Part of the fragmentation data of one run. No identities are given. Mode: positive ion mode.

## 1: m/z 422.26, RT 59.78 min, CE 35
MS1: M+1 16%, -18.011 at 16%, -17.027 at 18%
intense [above 33% of base peak]	324.145, 333.347, 337.243, 340.181, 373.001, 380.447, 391.116, 404.298, 405.362
moderate [8-33%]	279.323, 328.752, 331.784, 369.247, 386.397

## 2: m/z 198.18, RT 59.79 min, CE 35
intense [above 33% of base peak]	82.977, 107.018, 180.121
moderate [8-33%]	85.988, 92.909, 94.857, 96.946, 100.098, 110.978, 140.047, 152.198, 163.097
faint [below 8%]	141.964, 180.920

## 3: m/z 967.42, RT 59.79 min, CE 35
intense [above 33% of base peak]	707.450, 805.193, 924.269
moderate [8-33%]	830.225

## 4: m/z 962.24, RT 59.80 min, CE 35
intense [above 33% of base peak]	926.200
moderate [8-33%]	375.911, 447.859, 558.508, 863.325

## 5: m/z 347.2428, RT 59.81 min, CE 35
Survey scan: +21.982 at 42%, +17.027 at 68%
intense [above 33% of base peak]	311.238
moderate [8-33%]	287.011, 293.361, 329.195
faint [below 8%]	285.041, 303.338, 319.288

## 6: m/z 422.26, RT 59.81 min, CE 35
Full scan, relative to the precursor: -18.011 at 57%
intense [above 33% of base peak]	203.047, 214.006, 261.265, 308.331, 356.954, 361.255, 365.270, 404.148
moderate [8-33%]	232.892, 268.116, 344.208, 372.766, 378.451, 390.943

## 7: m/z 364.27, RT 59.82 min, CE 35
intense [above 33% of base peak]	210.129, 211.099, 275.189, 346.212, 347.121
moderate [8-33%]	148.979, 198.043, 203.122, 253.145, 273.883, 305.087, 313.116, 336.029, 341.041

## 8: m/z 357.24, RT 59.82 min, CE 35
intense [above 33% of base peak]	339.271
moderate [8-33%]	321.271
faint [below 8%]	307.234, 327.097

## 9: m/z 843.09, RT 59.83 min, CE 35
intense [above 33% of base peak]	366.342, 687.081, 720.002, 763.870
moderate [8-33%]	394.113, 483.540, 565.388, 681.152, 700.708, 705.044, 788.309, 806.431, 814.084, 825.622

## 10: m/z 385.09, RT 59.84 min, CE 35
intense [above 33% of base peak]	294.955, 349.110, 367.010
moderate [8-33%]	294.201, 325.197, 340.986, 347.099
faint [below 8%]	209.210, 240.969, 247.039, 259.264, 269.097, 307.167, 368.335

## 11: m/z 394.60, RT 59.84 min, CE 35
intense [above 33% of base peak]	246.188, 350.194, 376.304, 377.336
moderate [8-33%]	147.025, 247.110, 281.268, 301.207, 340.284, 348.305, 353.272, 358.294, 364.194, 378.409

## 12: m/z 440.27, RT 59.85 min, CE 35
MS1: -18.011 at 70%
intense [above 33% of base peak]	422.409
moderate [8-33%]	225.016, 269.029, 279.816, 340.410, 347.142, 349.815, 369.405, 388.947, 405.295, 408.044, 425.731
faint [below 8%]	197.166, 367.996

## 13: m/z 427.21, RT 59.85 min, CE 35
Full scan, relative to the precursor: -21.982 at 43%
intense [above 33% of base peak]	391.207, 409.198
moderate [8-33%]	155.054, 193.916, 297.078, 325.112, 337.253, 367.184, 372.868, 381.242, 412.399
faint [below 8%]	219.169, 343.968, 361.209

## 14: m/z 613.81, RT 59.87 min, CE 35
intense [above 33% of base peak]	179.825, 207.823, 371.299, 433.263, 450.347, 452.286, 522.546, 523.586, 553.315, 554.579, 557.736, 577.011, 586.103, 596.358

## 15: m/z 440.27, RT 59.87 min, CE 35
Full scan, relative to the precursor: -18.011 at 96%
intense [above 33% of base peak]	405.315, 422.264, 423.404
moderate [8-33%]	154.948, 257.256, 262.964, 276.206, 305.125, 349.760, 386.880, 398.978, 404.133, 421.263
faint [below 8%]	418.858

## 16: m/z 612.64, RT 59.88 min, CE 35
intense [above 33% of base peak]	430.268, 431.414, 503.585, 594.421, 595.482
moderate [8-33%]	336.150, 337.117, 418.249, 508.374, 524.403, 525.529, 539.357, 574.775, 577.533

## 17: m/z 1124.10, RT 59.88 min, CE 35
intense [above 33% of base peak]	307.534, 1034.573

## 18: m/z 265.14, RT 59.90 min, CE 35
intense [above 33% of base peak]	247.060
moderate [8-33%]	163.030, 186.995, 201.047, 205.034, 208.987, 219.049, 229.080
faint [below 8%]	174.935, 180.999, 191.022, 203.259, 221.203, 223.056

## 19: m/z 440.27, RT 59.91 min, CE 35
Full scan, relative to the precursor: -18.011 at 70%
intense [above 33% of base peak]	422.105, 425.257
moderate [8-33%]	177.100, 187.123, 252.045, 253.019, 278.240, 323.387, 336.685, 349.796, 394.916, 399.063, 412.349, 422.790

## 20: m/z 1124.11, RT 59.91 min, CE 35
intense [above 33% of base peak]	567.197, 970.545, 990.142, 1004.033
moderate [8-33%]	780.541, 992.420, 1015.037

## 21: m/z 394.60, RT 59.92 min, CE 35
intense [above 33% of base peak]	246.173, 358.150, 376.161, 377.371
moderate [8-33%]	147.024, 340.287, 350.218, 364.252
faint [below 8%]	210.991, 291.122, 332.211, 348.227, 358.792, 385.161

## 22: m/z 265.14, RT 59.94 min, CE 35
intense [above 33% of base peak]	247.031
moderate [8-33%]	187.154, 205.134, 209.002, 218.974, 229.019
faint [below 8%]	162.991, 174.857, 188.908, 201.225, 221.108

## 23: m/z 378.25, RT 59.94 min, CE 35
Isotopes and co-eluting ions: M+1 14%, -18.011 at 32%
intense [above 33% of base peak]	342.917, 360.100, 361.157
moderate [8-33%]	127.093, 134.987, 147.127, 155.095, 162.956, 238.026, 252.281, 269.123, 291.147, 334.216, 363.997

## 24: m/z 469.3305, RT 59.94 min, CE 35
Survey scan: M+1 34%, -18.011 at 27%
intense [above 33% of base peak]	451.379
moderate [8-33%]	423.320, 433.154
faint [below 8%]	237.164, 405.350, 439.302

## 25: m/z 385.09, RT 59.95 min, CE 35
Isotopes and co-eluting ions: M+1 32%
intense [above 33% of base peak]	295.091, 325.066, 349.180, 367.039
moderate [8-33%]	259.090, 276.976, 336.904, 367.826
faint [below 8%]	285.153, 311.240, 313.218, 331.140, 366.327

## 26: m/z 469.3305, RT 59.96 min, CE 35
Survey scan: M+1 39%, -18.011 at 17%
intense [above 33% of base peak]	451.243
moderate [8-33%]	353.318, 383.409, 423.717, 433.501, 437.749, 439.290, 452.345
faint [below 8%]	217.246, 295.136, 349.238, 405.434, 425.253, 449.082

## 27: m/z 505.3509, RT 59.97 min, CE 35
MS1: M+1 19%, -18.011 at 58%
intense [above 33% of base peak]	469.168, 487.360
moderate [8-33%]	208.130, 280.771, 309.199, 325.050, 386.148, 411.271, 423.695, 430.940, 444.868, 451.472, 475.081, 486.192

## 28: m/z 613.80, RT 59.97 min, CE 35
intense [above 33% of base peak]	417.294, 432.350, 433.310, 469.076, 497.006, 519.628, 523.848, 549.205, 595.241, 596.406
moderate [8-33%]	499.028, 578.277, 582.397, 600.202

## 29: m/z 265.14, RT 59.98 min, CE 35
intense [above 33% of base peak]	247.075
moderate [8-33%]	205.028, 209.192, 219.050, 229.224
faint [below 8%]	111.057, 201.082, 203.044, 208.151, 236.952

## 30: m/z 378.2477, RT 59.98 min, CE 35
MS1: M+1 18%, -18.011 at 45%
intense [above 33% of base peak]	288.252, 360.260, 361.146
moderate [8-33%]	134.853, 138.985, 163.062, 169.040, 198.217, 261.142, 328.977, 342.421, 349.288, 363.020
faint [below 8%]	343.170

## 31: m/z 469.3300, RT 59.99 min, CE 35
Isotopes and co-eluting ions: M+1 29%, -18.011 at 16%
intense [above 33% of base peak]	451.227
moderate [8-33%]	365.327, 379.009, 433.482, 439.155, 441.174, 452.229
faint [below 8%]	158.145, 225.053, 307.057, 315.288, 421.475, 447.183

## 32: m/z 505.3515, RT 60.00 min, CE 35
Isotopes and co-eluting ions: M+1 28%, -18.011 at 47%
intense [above 33% of base peak]	343.325, 451.520, 469.396
moderate [8-33%]	411.194, 415.218, 423.315, 439.217
faint [below 8%]	432.994, 486.832

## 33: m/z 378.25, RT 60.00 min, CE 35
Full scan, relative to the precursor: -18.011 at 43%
intense [above 33% of base peak]	342.286, 360.274, 361.153
moderate [8-33%]	141.158, 163.165, 167.071, 252.271, 273.751, 288.132, 288.958, 311.297, 333.244, 334.319, 369.249

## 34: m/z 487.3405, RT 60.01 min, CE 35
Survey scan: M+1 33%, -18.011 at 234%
intense [above 33% of base peak]	451.414, 469.247
moderate [8-33%]	411.274, 415.126
faint [below 8%]	414.288, 433.452, 441.426, 466.544, 478.095

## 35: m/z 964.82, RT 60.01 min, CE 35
intense [above 33% of base peak]	558.949, 566.114, 622.215, 897.420, 939.401
moderate [8-33%]	844.257

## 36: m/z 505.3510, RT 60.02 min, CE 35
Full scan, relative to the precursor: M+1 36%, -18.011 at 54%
intense [above 33% of base peak]	451.358, 469.336, 487.191
moderate [8-33%]	411.220, 415.046, 457.047
faint [below 8%]	207.047, 439.483

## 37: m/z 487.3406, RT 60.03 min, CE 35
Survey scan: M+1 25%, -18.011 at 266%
intense [above 33% of base peak]	469.211
moderate [8-33%]	397.230, 411.318, 415.146, 451.190
faint [below 8%]	223.072, 357.354, 415.795, 433.160, 439.051, 445.977, 468.144

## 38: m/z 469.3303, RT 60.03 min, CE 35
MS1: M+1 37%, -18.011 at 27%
intense [above 33% of base peak]	452.353
moderate [8-33%]	177.231, 298.930, 406.183, 424.240, 434.515, 439.840, 453.289
faint [below 8%]	147.945, 285.167, 408.328, 410.319, 423.350, 447.048

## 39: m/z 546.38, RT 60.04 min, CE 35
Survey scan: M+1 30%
intense [above 33% of base peak]	282.945, 385.452, 510.216, 511.305, 528.360, 529.453
moderate [8-33%]	208.977, 343.052, 349.002, 454.893, 474.655, 482.444, 500.210, 504.756

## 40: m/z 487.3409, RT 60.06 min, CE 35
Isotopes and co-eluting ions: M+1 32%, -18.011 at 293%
intense [above 33% of base peak]	469.235
moderate [8-33%]	397.438, 411.406, 439.189, 441.374, 451.365
faint [below 8%]	414.799, 429.132, 452.491, 470.305, 477.956

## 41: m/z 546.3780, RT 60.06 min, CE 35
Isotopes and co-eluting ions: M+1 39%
intense [above 33% of base peak]	433.018, 510.321, 528.291
moderate [8-33%]	209.245, 259.174, 292.228, 329.295, 369.242, 451.344, 465.460, 493.064, 504.897, 512.349, 537.475

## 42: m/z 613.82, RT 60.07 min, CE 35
intense [above 33% of base peak]	324.222, 420.163, 433.190, 492.838, 509.459, 515.250, 543.484, 545.846, 553.337, 569.389, 577.195, 578.127, 594.786, 596.494

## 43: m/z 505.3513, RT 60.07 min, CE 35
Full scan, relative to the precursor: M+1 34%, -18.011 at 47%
intense [above 33% of base peak]	452.321, 470.196, 488.112
moderate [8-33%]	177.961, 292.259, 387.351, 416.049, 458.313, 471.217, 474.081, 489.303, 497.115
faint [below 8%]	302.178, 440.123

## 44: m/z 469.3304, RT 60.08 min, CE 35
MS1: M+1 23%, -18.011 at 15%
intense [above 33% of base peak]	452.275
moderate [8-33%]	379.781, 434.154
faint [below 8%]	187.239, 290.048, 439.926, 452.919, 461.669

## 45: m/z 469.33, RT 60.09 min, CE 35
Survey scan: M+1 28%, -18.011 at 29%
intense [above 33% of base peak]	452.286
faint [below 8%]	380.304, 406.252, 424.487, 433.983, 440.370

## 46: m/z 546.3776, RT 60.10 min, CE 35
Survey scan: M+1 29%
intense [above 33% of base peak]	361.211, 386.237, 528.214
moderate [8-33%]	273.981, 454.324, 514.349, 516.991

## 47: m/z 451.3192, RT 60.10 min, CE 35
intense [above 33% of base peak]	433.269
moderate [8-33%]	177.224, 231.149, 289.156, 323.190, 360.756, 405.309, 407.358, 434.245
faint [below 8%]	295.318, 389.297, 393.420, 395.336, 421.235

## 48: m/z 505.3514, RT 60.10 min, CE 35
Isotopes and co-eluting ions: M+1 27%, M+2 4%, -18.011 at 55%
intense [above 33% of base peak]	452.342, 470.260, 488.274
moderate [8-33%]	357.151, 412.219, 415.948, 440.319, 458.224, 460.457
faint [below 8%]	423.462, 425.088, 461.122, 472.024, 489.301

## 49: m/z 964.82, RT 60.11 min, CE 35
intense [above 33% of base peak]	364.725, 929.392
moderate [8-33%]	450.256, 648.143, 801.236, 887.748, 926.771

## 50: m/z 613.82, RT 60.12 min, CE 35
intense [above 33% of base peak]	309.201, 311.127, 326.191, 420.383, 433.465, 456.750, 488.427, 529.469, 569.112, 578.661, 596.174
moderate [8-33%]	275.263, 493.273, 598.435

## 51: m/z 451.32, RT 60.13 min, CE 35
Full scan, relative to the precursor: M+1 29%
intense [above 33% of base peak]	405.434, 433.285
moderate [8-33%]	238.176, 323.241, 361.364, 387.415, 393.410, 407.362, 415.285, 421.271, 434.183
faint [below 8%]	215.274, 330.931, 423.355

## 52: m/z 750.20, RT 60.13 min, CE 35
intense [above 33% of base peak]	469.331, 574.473, 631.982, 675.238, 692.263, 732.488, 736.604, 746.475
moderate [8-33%]	596.469, 696.055

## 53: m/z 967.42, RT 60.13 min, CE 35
intense [above 33% of base peak]	451.243, 493.429, 497.267, 912.827
moderate [8-33%]	625.487, 875.292, 907.034

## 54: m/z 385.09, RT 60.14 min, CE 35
intense [above 33% of base peak]	294.904, 325.128, 349.070, 367.158
moderate [8-33%]	259.037, 276.702, 297.147, 339.127, 366.376
faint [below 8%]	281.319, 296.251, 307.082, 326.262, 348.315

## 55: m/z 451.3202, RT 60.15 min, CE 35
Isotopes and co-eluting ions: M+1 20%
intense [above 33% of base peak]	405.420, 433.277
moderate [8-33%]	323.142, 389.394, 407.489, 415.178, 421.366, 434.269
faint [below 8%]	279.139, 283.136, 297.178, 387.351, 392.361, 420.139

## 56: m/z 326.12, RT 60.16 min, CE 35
intense [above 33% of base peak]	269.121
moderate [8-33%]	236.267, 268.171, 270.204, 290.021, 308.079
faint [below 8%]	200.042, 222.184, 233.116, 259.254, 259.999, 298.201, 307.194, 309.136

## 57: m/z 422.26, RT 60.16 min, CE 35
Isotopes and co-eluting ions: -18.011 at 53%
intense [above 33% of base peak]	376.134, 404.380
moderate [8-33%]	227.007, 261.296, 275.172, 294.166, 322.760, 344.243, 376.965, 378.047, 386.190, 387.100, 391.215, 405.095

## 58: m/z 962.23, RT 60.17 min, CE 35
intense [above 33% of base peak]	689.784, 728.545, 762.603, 847.673
moderate [8-33%]	654.337, 851.488, 944.976

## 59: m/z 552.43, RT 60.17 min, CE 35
intense [above 33% of base peak]	191.076, 265.017, 413.055, 535.409, 542.942
moderate [8-33%]	354.404, 368.993, 377.202

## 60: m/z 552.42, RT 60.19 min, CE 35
intense [above 33% of base peak]	296.729, 505.575, 517.615, 534.890
moderate [8-33%]	534.084

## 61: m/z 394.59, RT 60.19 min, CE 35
intense [above 33% of base peak]	376.202, 377.390
moderate [8-33%]	149.967, 249.131, 251.018, 292.236, 293.986, 334.093, 348.108, 358.763
faint [below 8%]	308.323, 321.688, 351.343, 385.032

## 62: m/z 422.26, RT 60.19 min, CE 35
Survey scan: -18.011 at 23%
intense [above 33% of base peak]	279.322, 331.903, 369.323, 372.892, 375.460, 377.105, 378.199, 386.896, 404.346
moderate [8-33%]	254.776, 285.075, 300.820, 360.219, 390.961

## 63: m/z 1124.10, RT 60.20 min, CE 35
intense [above 33% of base peak]	443.006, 724.992, 992.047, 998.291, 1044.422, 1105.298
moderate [8-33%]	891.505, 945.146

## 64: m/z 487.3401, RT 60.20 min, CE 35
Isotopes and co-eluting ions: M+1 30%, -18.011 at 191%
intense [above 33% of base peak]	470.333
moderate [8-33%]	397.880, 411.710, 452.018, 452.803, 471.404
faint [below 8%]	200.974, 303.257, 328.921, 371.393, 416.029, 440.257, 442.473

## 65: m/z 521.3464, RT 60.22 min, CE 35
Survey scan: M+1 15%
intense [above 33% of base peak]	485.268, 503.281
moderate [8-33%]	236.195, 277.095, 279.179, 304.316, 337.370, 363.139, 376.134, 407.726, 430.879, 462.553, 467.213, 490.811

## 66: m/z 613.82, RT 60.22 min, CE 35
intense [above 33% of base peak]	595.474
moderate [8-33%]	385.447, 437.853, 450.366, 453.755, 478.374, 523.705, 528.308, 551.145, 556.402

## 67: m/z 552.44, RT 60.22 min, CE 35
intense [above 33% of base peak]	516.288, 534.488, 535.288
moderate [8-33%]	220.233, 282.290, 365.066, 387.201, 439.386, 453.922, 458.078, 461.769, 508.510, 517.509, 519.426

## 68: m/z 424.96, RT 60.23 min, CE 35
intense [above 33% of base peak]	406.274, 407.357
moderate [8-33%]	258.182, 292.825, 334.935, 351.234, 380.375
faint [below 8%]	266.238, 307.158, 337.790, 364.974, 389.171, 410.779, 414.994

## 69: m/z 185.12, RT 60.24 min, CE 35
intense [above 33% of base peak]	167.132
moderate [8-33%]	107.053, 141.050, 143.996, 149.112
faint [below 8%]	139.004, 155.197, 157.008, 169.976, 176.054

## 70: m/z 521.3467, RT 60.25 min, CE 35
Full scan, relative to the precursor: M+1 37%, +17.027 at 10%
intense [above 33% of base peak]	485.439, 503.256, 504.312
moderate [8-33%]	351.255, 364.356, 367.391, 410.102, 413.107, 436.312, 461.072, 477.985, 493.379, 500.120, 501.365

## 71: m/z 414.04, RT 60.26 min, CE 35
intense [above 33% of base peak]	324.027, 395.432
moderate [8-33%]	301.084, 327.228, 396.231
faint [below 8%]	245.029, 254.954, 281.856, 294.133, 334.392, 353.240

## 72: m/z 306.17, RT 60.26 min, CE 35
intense [above 33% of base peak]	225.148, 245.142, 288.057, 289.145
moderate [8-33%]	154.897, 186.015, 188.147, 211.767, 215.039, 253.235, 270.222, 291.117, 296.857
faint [below 8%]	265.023

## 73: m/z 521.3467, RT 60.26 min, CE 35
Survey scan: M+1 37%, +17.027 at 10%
intense [above 33% of base peak]	302.271, 486.523, 504.280, 505.608
moderate [8-33%]	243.147, 337.950, 342.653, 391.715, 432.797, 461.378, 478.131
faint [below 8%]	383.258, 463.039, 474.337

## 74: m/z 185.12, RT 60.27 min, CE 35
intense [above 33% of base peak]	167.022
moderate [8-33%]	140.903, 143.851, 148.960
faint [below 8%]	139.044, 157.202, 164.060

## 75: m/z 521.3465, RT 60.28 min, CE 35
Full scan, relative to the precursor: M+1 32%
intense [above 33% of base peak]	485.244, 503.499
moderate [8-33%]	271.023, 348.997, 502.775
faint [below 8%]	391.763, 395.368, 476.126, 504.213

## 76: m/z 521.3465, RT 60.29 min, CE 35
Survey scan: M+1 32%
intense [above 33% of base peak]	443.483, 486.221, 504.364
moderate [8-33%]	316.343, 361.983, 377.000, 401.011, 455.211, 467.689, 487.573, 505.295
faint [below 8%]	342.829, 479.414, 519.285

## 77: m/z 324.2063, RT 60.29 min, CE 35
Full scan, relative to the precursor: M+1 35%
intense [above 33% of base peak]	268.207
faint [below 8%]	212.159

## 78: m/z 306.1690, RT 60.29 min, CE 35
intense [above 33% of base peak]	245.176, 288.196
moderate [8-33%]	113.055, 216.085, 256.841, 260.046, 274.732, 278.107, 289.109, 296.912
faint [below 8%]	215.270, 254.079, 254.723, 265.031

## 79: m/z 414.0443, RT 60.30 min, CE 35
intense [above 33% of base peak]	324.056, 395.335
moderate [8-33%]	294.041, 396.310
faint [below 8%]	254.051, 301.165, 325.068, 351.219

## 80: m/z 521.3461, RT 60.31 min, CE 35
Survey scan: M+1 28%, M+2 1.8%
intense [above 33% of base peak]	316.289, 431.841, 440.380, 452.546, 468.192, 486.186, 504.152
moderate [8-33%]	251.300, 378.301, 425.805, 444.109, 476.224, 478.968, 505.860

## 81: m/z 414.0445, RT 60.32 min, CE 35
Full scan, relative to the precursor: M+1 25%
intense [above 33% of base peak]	324.017, 395.322
moderate [8-33%]	294.136, 301.299, 396.277
faint [below 8%]	297.157, 311.213, 365.021, 367.178, 378.235, 393.366

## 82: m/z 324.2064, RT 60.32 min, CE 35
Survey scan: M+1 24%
intense [above 33% of base peak]	268.135

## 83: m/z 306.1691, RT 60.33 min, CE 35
intense [above 33% of base peak]	245.199, 288.039, 289.052
moderate [8-33%]	189.029, 264.919, 271.263, 276.177, 284.769, 297.162
faint [below 8%]	112.980, 160.114, 187.882, 215.997, 278.157

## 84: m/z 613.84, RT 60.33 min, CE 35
intense [above 33% of base peak]	528.197, 537.344, 595.396, 596.514
moderate [8-33%]	306.828, 429.079, 468.138, 483.735, 498.545, 511.689, 529.662, 567.400, 569.286, 579.253

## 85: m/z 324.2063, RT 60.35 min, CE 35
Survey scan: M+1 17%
intense [above 33% of base peak]	268.208

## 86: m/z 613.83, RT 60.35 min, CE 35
intense [above 33% of base peak]	595.260
moderate [8-33%]	280.760, 327.171, 397.174, 436.452, 448.360, 528.199, 532.286, 553.116, 561.261, 566.334, 568.983, 570.337, 578.237

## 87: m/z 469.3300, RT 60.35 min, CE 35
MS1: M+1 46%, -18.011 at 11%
intense [above 33% of base peak]	451.293
moderate [8-33%]	423.384, 433.414, 439.455
faint [below 8%]	201.167, 265.015, 287.194, 368.309, 378.780, 407.475

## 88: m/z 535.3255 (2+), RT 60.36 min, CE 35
intense [above 33% of base peak]	499.477, 517.128
moderate [8-33%]	358.096, 453.009, 465.171, 473.060, 493.127, 509.716, 515.717, 518.333, 1027.048
faint [below 8%]	393.280, 461.902, 606.813

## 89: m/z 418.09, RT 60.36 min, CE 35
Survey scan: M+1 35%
intense [above 33% of base peak]	328.124, 370.208, 400.416
moderate [8-33%]	258.013, 343.086, 369.011, 399.754
faint [below 8%]	363.311, 386.989

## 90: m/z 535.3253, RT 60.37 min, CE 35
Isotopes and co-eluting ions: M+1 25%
intense [above 33% of base peak]	489.189, 499.397, 516.631, 517.249
moderate [8-33%]	239.852, 303.311, 383.435, 447.333, 475.383, 487.522, 493.558, 498.718, 518.390, 527.826

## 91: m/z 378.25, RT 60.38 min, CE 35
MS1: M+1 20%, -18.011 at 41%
intense [above 33% of base peak]	287.944, 342.894, 360.303, 361.112, 369.278
moderate [8-33%]	144.940, 226.774, 273.105, 316.281, 329.005, 332.311, 341.908, 356.952, 359.684

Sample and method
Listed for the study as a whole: food metagenome, blank sample
Instrument: LTQ-FT (Thermo Fisher Scientific)
Sample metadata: food: Honey; organism: food metagenome
Study: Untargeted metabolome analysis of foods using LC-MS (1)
